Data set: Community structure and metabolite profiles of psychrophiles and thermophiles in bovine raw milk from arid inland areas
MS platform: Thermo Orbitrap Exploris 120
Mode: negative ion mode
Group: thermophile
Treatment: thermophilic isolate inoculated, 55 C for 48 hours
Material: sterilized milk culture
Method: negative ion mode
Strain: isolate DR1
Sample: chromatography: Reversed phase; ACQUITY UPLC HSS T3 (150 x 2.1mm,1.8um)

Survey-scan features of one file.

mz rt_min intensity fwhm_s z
284.2685 7.07 1.2e5 2 -
595.4059 7.08 1.6e5 2 -
897.5652 7.08 1.4e5 2 -
509.3690 7.08 2.0e5 2 -
492.3453 7.08 2.0e5 17 -
473.8746 7.08 1.8e5 2 -
745.3943 7.08 1.8e5 7 -
349.2421 7.08 1.4e5 2 -
877.7142 7.08 1.4e5 4 -
493.0709 7.08 2.5e5 1 -
705.5113 7.08 2.0e5 3 -
663.4796 7.08 2.0e5 1 -
760.5245 7.08 1.7e5 2 -
586.4210 7.08 1.6e5 2 -
565.3617 7.09 2.3e5 6 -
675.3928 7.09 2.2e5 12 -
961.5720 7.09 2.0e5 31 -
692.1391 7.09 1.9e5 20 -
744.5124 7.09 1.9e5 2 -
406.3081 7.09 1.5e5 8 -
112.9861 7.09 1.5e5 3 -
579.1450 7.09 1.5e5 5 -
827.1613 7.09 1.4e5 3 -
763.1500 7.09 1.3e5 2 -
962.7550 7.09 1.3e5 3 -
801.5685 7.09 1.2e5 2 -
994.6491 7.09 1.2e5 2 -
562.2264 7.10 2.2e5 22 -
982.2074 7.10 2.2e5 9 -
832.6640 7.10 2.0e5 5 -
865.5903 7.10 1.5e5 9 -
311.1698 7.10 1.5e5 8 -
439.2020 7.10 1.4e5 1 -
646.1563 7.10 1.4e5 4 -
704.3896 7.10 2.5e5 2 -
906.5460 7.10 1.9e5 39 -
693.4733 7.10 1.6e5 3 -
686.4745 7.10 1.5e5 7 -
381.3383 7.10 1.5e5 2 -
763.5803 7.10 1.2e5 2 -
